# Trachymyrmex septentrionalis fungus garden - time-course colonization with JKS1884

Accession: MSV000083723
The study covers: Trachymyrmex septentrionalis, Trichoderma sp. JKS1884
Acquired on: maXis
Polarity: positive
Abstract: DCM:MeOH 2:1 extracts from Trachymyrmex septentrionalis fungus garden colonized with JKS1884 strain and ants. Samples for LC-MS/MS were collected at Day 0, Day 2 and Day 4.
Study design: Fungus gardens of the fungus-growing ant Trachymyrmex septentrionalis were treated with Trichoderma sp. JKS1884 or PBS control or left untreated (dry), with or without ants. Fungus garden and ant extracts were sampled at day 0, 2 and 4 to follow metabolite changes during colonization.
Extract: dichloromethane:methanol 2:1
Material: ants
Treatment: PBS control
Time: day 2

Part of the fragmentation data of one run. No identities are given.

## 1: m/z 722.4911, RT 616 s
strong (>30%): 495.2642 551.3281 685.4351
medium (5-30%): 439.2031 496.2680 552.3295 607.3903 608.3946 663.4517 686.4364

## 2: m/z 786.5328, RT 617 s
strong (>30%): 124.0907
medium (5-30%): 125.0842 184.0746 495.2663 551.3276 607.3914 608.3893 663.4550
weak (<5%): 496.2591 664.4648

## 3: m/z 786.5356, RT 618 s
strong (>30%): 124.0914
medium (5-30%): 123.0950 125.0858 184.0748 495.2633 551.3342 552.3283 607.3890
weak (<5%): 496.2633 663.4501

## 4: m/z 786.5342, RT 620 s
strong (>30%): 124.0908
medium (5-30%): 123.0952 125.0861 184.0777 495.2638 551.3289 607.3939 608.3883 663.4539 664.4615

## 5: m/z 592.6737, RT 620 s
strong (>30%): 592.6728
medium (5-30%): 356.3884 590.6558
weak (<5%): 181.1655 310.3105 312.3711 338.3788 340.3977 341.3914 357.3909

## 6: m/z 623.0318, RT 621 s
strong (>30%): 300.3272 475.9899 477.9829 540.0099 620.7101 623.0334
medium (5-30%): 393.9707 413.9788 455.9831 558.0340

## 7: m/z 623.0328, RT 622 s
strong (>30%): 300.3246 540.0068 558.0145 620.7022 623.0326
medium (5-30%): 393.9717 415.9693 455.9856 475.9919 477.9857

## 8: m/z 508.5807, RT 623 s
strong (>30%): 508.5792
medium (5-30%): 356.3901
weak (<5%): 256.3012 284.3277 285.3275 338.3814 356.3405 357.3905 505.3282 506.5394

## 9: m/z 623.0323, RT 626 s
strong (>30%): 300.3243 477.9863 540.0026 558.0209 620.7036 623.0351
medium (5-30%): 393.9709 413.9698 455.9876 475.9909

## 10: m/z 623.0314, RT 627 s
strong (>30%): 300.3253 477.9896 540.0046 558.0129 620.7066 623.0325
medium (5-30%): 331.9513 413.9750 455.9903 475.9861

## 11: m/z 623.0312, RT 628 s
strong (>30%): 300.3249 477.9882 540.0052 620.7107 623.0297
medium (5-30%): 331.9501 393.9745 455.9872 475.9915 558.0143

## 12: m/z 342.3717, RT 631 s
strong (>30%): 340.3919
medium (5-30%): 254.2853 272.2961 282.3189
weak (<5%): 255.2816

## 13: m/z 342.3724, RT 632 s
strong (>30%): 340.3928
medium (5-30%): 254.2855 272.2985
weak (<5%): 255.2890 282.3140 310.3463

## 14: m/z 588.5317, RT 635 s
strong (>30%): 588.5294
medium (5-30%): 161.0231 205.1950 237.1486 284.3284 285.3354 340.3892 343.7007 549.3373 586.5552

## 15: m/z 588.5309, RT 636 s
strong (>30%): 588.5321
medium (5-30%): 158.9674 195.1050 206.1945 234.2220 311.3002 321.1613 340.4033 377.2677 396.9611

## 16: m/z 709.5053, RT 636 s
strong (>30%): 495.2666 551.3295 607.3978 641.5132 642.5153
medium (5-30%): 496.2675 552.3330 608.3906 663.4508 664.4628

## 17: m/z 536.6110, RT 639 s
strong (>30%): 536.6107
medium (5-30%): 282.2785
weak (<5%): 281.2921 282.3163 283.2804 284.3315 285.3292 299.3019 300.3279 534.5951

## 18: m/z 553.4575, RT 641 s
strong (>30%): 296.3286 297.3324 356.3875 550.6155 551.6229
medium (5-30%): 298.3333 300.3279 324.3595 357.3903 534.5923

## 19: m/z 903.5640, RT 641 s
strong (>30%): 520.2459 521.2517 606.2835 903.5657
medium (5-30%): 460.2224 492.2542 493.2537 519.2340 607.2808 886.5562

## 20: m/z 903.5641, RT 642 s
strong (>30%): 520.2452 606.2836 607.2892 903.5616
medium (5-30%): 460.2221 519.2402 521.2429 549.2883 593.2819 886.5656

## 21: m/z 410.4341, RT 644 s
strong (>30%): 410.4343
medium (5-30%): 300.3217 340.3586 392.4171 394.4398 395.4400
weak (<5%): 98.1076 112.1187 343.2313 352.3937

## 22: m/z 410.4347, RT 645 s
strong (>30%): 394.4354 410.4331
medium (5-30%): 112.1199 300.3255 340.3515 352.3994 354.3893 392.4161 393.4177 395.4448

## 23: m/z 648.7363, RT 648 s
strong (>30%): 648.7360
medium (5-30%): 149.1012 191.1077 291.0688 328.3541 340.3115 353.2025 408.4483 646.7178
weak (<5%): 312.3497

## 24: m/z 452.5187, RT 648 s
strong (>30%): 452.5151
medium (5-30%): 187.0365 282.3138 284.3352
weak (<5%): 115.9708 217.1835 221.2281 231.1008 272.0805 410.9861

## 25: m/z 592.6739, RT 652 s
strong (>30%): 592.6737
medium (5-30%): 356.3842 590.6593
weak (<5%): 193.0813 272.2939 280.3039 311.3120 338.3779 340.3994 357.3921

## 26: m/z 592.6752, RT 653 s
strong (>30%): 592.6727
medium (5-30%): 356.3907 590.6600
weak (<5%): 106.9701 235.1288 272.2963 284.3286 338.3824 340.3904 357.3869

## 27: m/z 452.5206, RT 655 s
strong (>30%): 452.5175
medium (5-30%): 104.9717 168.0826 200.2407 225.1193 282.3160 300.3210 337.2849 387.9656 450.4610

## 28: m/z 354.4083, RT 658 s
strong (>30%): 354.4080
medium (5-30%): 300.3253
weak (<5%): 282.3157 301.3333

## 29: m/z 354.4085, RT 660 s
strong (>30%): 354.4081
medium (5-30%): 300.3251
weak (<5%): 282.3172 301.3275

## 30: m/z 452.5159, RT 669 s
strong (>30%): 452.5159
medium (5-30%): 137.0605 142.9387 187.0390 284.3293 319.2413 326.3309 337.3551 366.4113 428.9755

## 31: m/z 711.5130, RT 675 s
strong (>30%): 643.5257 644.5221
medium (5-30%): 439.2059 495.2701 496.2686 551.3226 552.3441 607.3953 608.3941 664.4578

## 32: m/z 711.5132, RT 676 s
strong (>30%): 643.5282 644.5333
medium (5-30%): 339.2816 495.2646 551.3226 552.3265 607.3932 608.3847 645.5261
weak (<5%): 439.2124

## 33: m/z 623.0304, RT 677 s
strong (>30%): 300.3261 477.9890 540.0020 558.0111 620.7042 623.0302
medium (5-30%): 301.3297 331.9582 393.9664 475.9909

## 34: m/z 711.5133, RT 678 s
strong (>30%): 643.5284 644.5276
medium (5-30%): 219.1781 339.2866 495.2572 551.3369 607.3942 645.5238
weak (<5%): 496.2492 552.3227

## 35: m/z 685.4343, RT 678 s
strong (>30%): 685.4334
medium (5-30%): 137.0594 232.1597 235.0770 261.1061 303.1190 617.5068 618.5089 683.4288

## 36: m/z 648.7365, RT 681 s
strong (>30%): 648.7360
medium (5-30%): 255.1225 310.0731 328.3629 338.3789 340.3825 352.3678 552.3239 646.6763 646.7239

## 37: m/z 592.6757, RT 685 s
strong (>30%): 592.6736
medium (5-30%): 356.3860 589.5493 590.6597
weak (<5%): 219.0042 284.3277 338.3775 340.3918 357.3907 590.5549

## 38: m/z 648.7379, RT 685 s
strong (>30%): 648.7361
medium (5-30%): 130.9783 277.1542 328.3529 415.1250
weak (<5%): 237.1106 282.3159 338.3774 356.3925 646.7231

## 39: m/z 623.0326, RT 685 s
strong (>30%): 300.3251 301.3262 477.9919 540.0024 558.0296 620.7002 623.0311
medium (5-30%): 393.9674 455.9781 475.9970

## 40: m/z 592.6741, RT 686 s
strong (>30%): 592.6735
medium (5-30%): 356.3912 589.5597 590.6564
weak (<5%): 272.2918 338.3758 340.3990 357.3896 590.5180 590.5593

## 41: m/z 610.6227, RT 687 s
strong (>30%): 282.2784 310.3091 327.3370 608.6677
medium (5-30%): 281.2949 283.2855 299.3080 309.3253 311.3124 565.5679

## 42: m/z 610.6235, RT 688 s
strong (>30%): 282.2784 310.3117 327.3337
medium (5-30%): 281.2937 299.3038 309.3310 311.3138 352.3931 607.6560 608.6727

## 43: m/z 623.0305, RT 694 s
strong (>30%): 300.3250 393.9697 477.9903 540.0058 620.6995 623.0380
medium (5-30%): 301.3304 455.9839 541.0078 621.4229

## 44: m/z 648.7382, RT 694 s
strong (>30%): 648.7335
medium (5-30%): 107.9712 137.0571 221.1206 283.2605 312.3641 328.3664 356.4102 393.2532 578.9915

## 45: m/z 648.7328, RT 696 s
strong (>30%): 648.7348
medium (5-30%): 106.9689 211.2180 273.1146 292.1263 328.3557 646.7200

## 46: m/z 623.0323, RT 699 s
strong (>30%): 300.3247 477.9879 539.9968 620.7041 623.0323
medium (5-30%): 267.9403 393.9673 558.0145 620.6619 621.4117

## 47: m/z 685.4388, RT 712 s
strong (>30%): 685.4365
medium (5-30%): 644.9650
weak (<5%): 432.0547 450.2869 475.3387 527.4910 531.3325 551.3214 683.4457

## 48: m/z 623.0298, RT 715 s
strong (>30%): 300.3242 540.0036 620.7073 623.0316
medium (5-30%): 247.9321 268.3015 301.3272 351.9568 477.9810 621.4144

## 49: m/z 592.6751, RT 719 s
strong (>30%): 592.6738
medium (5-30%): 356.3888 590.6611
weak (<5%): 272.2990 284.3368 285.3345 338.3832 340.3941 357.3906 590.4331

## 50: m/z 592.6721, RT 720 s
strong (>30%): 592.6728
medium (5-30%): 356.3886 590.6569
weak (<5%): 181.0827 284.3243 309.3256 310.3022 338.3818 340.3878 357.3943

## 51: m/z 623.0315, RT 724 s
strong (>30%): 300.3257 540.0043 620.7052 623.0294
medium (5-30%): 282.2739 413.9830 475.9944 477.9900 620.6379 621.4203

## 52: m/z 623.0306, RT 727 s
strong (>30%): 477.9882 540.0042 623.0289
medium (5-30%): 300.3256 331.9569 393.9731 455.9877 475.9962 558.0135 620.7009

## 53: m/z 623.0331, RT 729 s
strong (>30%): 477.9867 540.0049 623.0326
medium (5-30%): 351.9563 393.9650 413.9741 415.9738 455.9896 475.9935 558.0137

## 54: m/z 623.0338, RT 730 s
strong (>30%): 477.9893 540.0064 558.0179 623.0322
medium (5-30%): 331.9537 351.9636 393.9705 413.9758 455.9893 475.9959

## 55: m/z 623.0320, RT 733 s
strong (>30%): 477.9888 540.0049 623.0347
medium (5-30%): 331.9523 393.9711 413.9754 415.9658 455.9893 475.9969 558.0170

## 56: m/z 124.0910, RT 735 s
strong (>30%): 124.0911
medium (5-30%): 107.0654 121.0917 122.0999
weak (<5%): 108.0734

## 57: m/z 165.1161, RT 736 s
strong (>30%): 107.0647 124.0916 163.1012
medium (5-30%): 106.0570 119.0622 122.0733 123.0826 126.0803 148.0896 150.0731

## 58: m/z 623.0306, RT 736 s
strong (>30%): 475.9929 477.9891 540.0063 623.0340
medium (5-30%): 393.9713 413.9746 415.9706 455.9872 541.0067 558.0160

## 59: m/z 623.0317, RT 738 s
strong (>30%): 477.9880 540.0040 558.0156 623.0316
medium (5-30%): 331.9546 393.9693 413.9738 455.9862 475.9935 541.0066

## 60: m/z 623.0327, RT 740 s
strong (>30%): 477.9883 540.0054 558.0159 623.0325
medium (5-30%): 331.9544 393.9697 415.9722 455.9849 475.9926 541.0050

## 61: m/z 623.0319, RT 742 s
strong (>30%): 477.9878 540.0059 558.0151 623.0325
medium (5-30%): 393.9710 413.9760 415.9719 455.9879 475.9902 541.0059

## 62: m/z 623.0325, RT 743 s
strong (>30%): 477.9880 540.0052 558.0165 623.0329
medium (5-30%): 351.9609 393.9685 413.9777 415.9726 455.9872 475.9932

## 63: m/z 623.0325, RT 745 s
strong (>30%): 477.9891 540.0057 623.0327
medium (5-30%): 331.9529 393.9696 413.9765 415.9715 455.9869 475.9913 558.0160

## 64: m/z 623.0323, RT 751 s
strong (>30%): 477.9883 540.0057 558.0176 623.0322
medium (5-30%): 393.9699 413.9773 415.9723 455.9865 475.9932 541.0085

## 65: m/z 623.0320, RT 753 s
strong (>30%): 477.9890 540.0063 558.0164 623.0324
medium (5-30%): 331.9536 393.9702 413.9763 415.9725 455.9855 475.9925

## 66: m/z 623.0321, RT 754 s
strong (>30%): 477.9894 540.0062 558.0165 623.0330
medium (5-30%): 393.9703 413.9761 415.9728 455.9872 475.9935 541.0104

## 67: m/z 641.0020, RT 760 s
strong (>30%): 602.0231
medium (5-30%): 141.0053 211.1374 253.9145 495.2838 506.6972 562.0199 603.0247 622.0301 641.0057

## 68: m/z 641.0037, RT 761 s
strong (>30%): 602.0248
medium (5-30%): 146.1145 432.7766 520.2051 540.0005 582.0162 603.0222 605.9112 622.0270 641.0103

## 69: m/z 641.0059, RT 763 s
strong (>30%): 602.0203
medium (5-30%): 124.0012 266.9081 390.8153 540.0148 582.0447 582.8884 603.0247 622.0285 623.0286

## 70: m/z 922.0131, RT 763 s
strong (>30%): 922.0144
medium (5-30%): 540.0093 622.0313 705.9871 747.7494
weak (<5%): 221.8679 284.9353 510.7948 565.9712 596.8319

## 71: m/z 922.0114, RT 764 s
strong (>30%): 922.0173
medium (5-30%): 622.0352 705.9852
weak (<5%): 185.0004 644.0432 647.2391 693.6342 715.9714 729.9247 782.0761

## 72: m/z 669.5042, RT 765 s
strong (>30%): 622.0265
medium (5-30%): 602.0200 603.0225 623.0278
weak (<5%): 508.0004 519.9961 535.0627 540.0139 601.5704 621.9356

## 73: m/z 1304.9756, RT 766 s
strong (>30%): 622.0341 701.9643 703.9613
medium (5-30%): 683.9547 685.9650 702.9797 704.9542 711.9476 713.9565 1304.9745

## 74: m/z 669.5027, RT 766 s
strong (>30%): 622.0285
medium (5-30%): 602.0245 623.0380
weak (<5%): 539.9967 603.0285 641.0262

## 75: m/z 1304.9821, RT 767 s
strong (>30%): 622.0319 701.9628 703.9578
medium (5-30%): 115.0796 623.0287 683.9685 685.9686 702.9728 793.7869 1304.9915

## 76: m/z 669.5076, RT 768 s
strong (>30%): 602.0185 622.0326
medium (5-30%): 540.0002 603.0367 623.0347 641.0044
weak (<5%): 519.9987 560.3659 642.1200 648.4424

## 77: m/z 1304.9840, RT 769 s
strong (>30%): 622.0294 701.9618 703.9631 1304.9766
medium (5-30%): 105.0327 683.9514 702.9651 704.9665 711.9575 916.2432

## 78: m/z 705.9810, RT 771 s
strong (>30%): 602.0224 644.0128 705.9793
medium (5-30%): 407.8565 473.0032 500.0095 535.6896 582.0167 603.0226 622.0220

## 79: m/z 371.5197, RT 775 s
strong (>30%): 156.9987 178.0341 247.9360 270.9768 289.9746 296.9929 299.9936 326.8189 335.0918 353.9669

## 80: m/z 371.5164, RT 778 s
strong (>30%): 191.0193 247.9221 249.9707 257.2478 259.0871 270.9810 275.8815 310.2504 327.1688 338.8239

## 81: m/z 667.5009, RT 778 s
strong (>30%): 622.0262
medium (5-30%): 540.0018 602.0261 623.0281 623.0511
weak (<5%): 603.0181 649.0005

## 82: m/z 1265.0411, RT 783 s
strong (>30%): 644.0126
medium (5-30%): 575.2969 622.0246 645.0156 689.1761
weak (<5%): 619.8519 623.0387

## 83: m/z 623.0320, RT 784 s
strong (>30%): 477.9888 540.0050 558.0164 623.0323
medium (5-30%): 393.9701 413.9763 415.9721 455.9859 475.9919 541.0090

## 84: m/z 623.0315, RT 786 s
strong (>30%): 477.9890 540.0054 558.0175 623.0314
medium (5-30%): 331.9536 393.9699 413.9753 415.9727 455.9868 475.9934

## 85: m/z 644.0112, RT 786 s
strong (>30%): 602.0214 644.0110
medium (5-30%): 248.9862 254.9217 311.9554 480.7859 538.0130 582.0197 603.0270 637.9625

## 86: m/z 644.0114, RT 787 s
strong (>30%): 602.0255 644.0088
medium (5-30%): 361.1893 414.7725 562.0158 582.0219 603.0317 637.9910 639.9655 641.0040

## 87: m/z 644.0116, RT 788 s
strong (>30%): 602.0287 644.0104
medium (5-30%): 254.9264 520.0008 539.9970 562.0066 582.0137 603.0330 622.0004 637.9598

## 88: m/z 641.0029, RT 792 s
strong (>30%): 602.0209 641.0109
medium (5-30%): 95.0860 310.9993 351.9671 540.0025 582.0042 583.0162 603.0187 604.0322

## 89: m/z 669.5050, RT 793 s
strong (>30%): 622.0264
medium (5-30%): 539.9645 540.0062 602.0219 623.0212 624.0512
weak (<5%): 204.9809 455.9858 480.9775 583.0391

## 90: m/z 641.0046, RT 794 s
strong (>30%): 602.0230
medium (5-30%): 167.9436 455.9815 460.9817 518.0093 542.0101 581.9985 582.0817 603.0259 641.0098

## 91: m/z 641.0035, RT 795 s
strong (>30%): 602.0223
medium (5-30%): 540.0071 582.0231 596.1757 603.0355 604.0229 637.9731 641.0043
weak (<5%): 100.9755 351.9634

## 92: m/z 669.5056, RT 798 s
strong (>30%): 622.0311 623.0326
medium (5-30%): 540.0007 602.0224 603.0219 624.0302 648.9956
weak (<5%): 359.2477 622.9607 640.0097

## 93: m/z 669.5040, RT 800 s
strong (>30%): 622.0308
medium (5-30%): 477.9864 602.0264 603.0278 623.0430 624.0288 641.0021
weak (<5%): 539.9968 556.0909 638.9710

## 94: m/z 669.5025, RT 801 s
strong (>30%): 622.0320
medium (5-30%): 427.9795 540.0104 602.0311 623.0386 648.9844
weak (<5%): 330.9345 417.1717

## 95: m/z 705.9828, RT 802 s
strong (>30%): 602.0229 644.0144 705.9866
medium (5-30%): 350.9643 534.7307 582.0221 603.0237 622.0263 637.9772 685.9883

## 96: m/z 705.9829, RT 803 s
strong (>30%): 602.0253 644.0148 705.9843
medium (5-30%): 102.9772 538.0131 582.0278 603.0187 622.0334 645.0171 685.9793

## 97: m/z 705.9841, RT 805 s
strong (>30%): 602.0280 644.0114 705.9776
medium (5-30%): 522.0100 582.0104 603.0156 622.0345 645.0000 665.9717 685.9980

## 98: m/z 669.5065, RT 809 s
strong (>30%): 622.0320
medium (5-30%): 189.0220 308.0083 333.9395 539.9988 601.9520 602.0253 603.0268 623.0259 624.0411

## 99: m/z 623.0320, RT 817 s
strong (>30%): 477.9890 540.0055 558.0164 623.0319
medium (5-30%): 393.9695 413.9757 415.9705 455.9865 475.9934 541.0095

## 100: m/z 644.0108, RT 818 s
strong (>30%): 602.0183 644.0115
medium (5-30%): 513.9548 518.0106 562.0096 582.0129 601.9625 603.0314 619.9525 622.0278

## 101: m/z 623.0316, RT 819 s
strong (>30%): 477.9885 540.0059 623.0323
medium (5-30%): 393.9698 413.9771 415.9720 455.9861 475.9947 541.0076 558.0167

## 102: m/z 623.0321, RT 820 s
strong (>30%): 477.9887 540.0057 558.0168 623.0323
medium (5-30%): 331.9530 393.9694 413.9769 415.9729 455.9867 475.9937

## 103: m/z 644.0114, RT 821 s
strong (>30%): 602.0187 644.0132
medium (5-30%): 330.9469 393.9787 517.9962 539.9991 582.0187 603.0230 622.0176 639.9814

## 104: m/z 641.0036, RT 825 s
strong (>30%): 602.0250
medium (5-30%): 517.9984 582.0262 603.0219 641.0067
weak (<5%): 168.0039 437.0469 517.9567 540.0165 562.0106

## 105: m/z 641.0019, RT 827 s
strong (>30%): 602.0187
medium (5-30%): 538.0128 540.0065 582.0148 603.0274 640.9981
weak (<5%): 311.0476 335.1677 455.9915 603.9979

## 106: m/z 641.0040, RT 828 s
strong (>30%): 602.0212
medium (5-30%): 300.9813 497.9949 499.9763 540.0076 560.0026 603.0253 622.0447 637.9722 641.0013

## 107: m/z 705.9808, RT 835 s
strong (>30%): 602.0255 644.0161
medium (5-30%): 540.0191 548.7142 582.0106 603.0227 604.0244 645.0169 646.0506 685.9882

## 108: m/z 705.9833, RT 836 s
strong (>30%): 602.0237 644.0109 705.9838
medium (5-30%): 165.9249 582.0229 603.0312 645.0198 685.9880
weak (<5%): 325.2056 622.0430
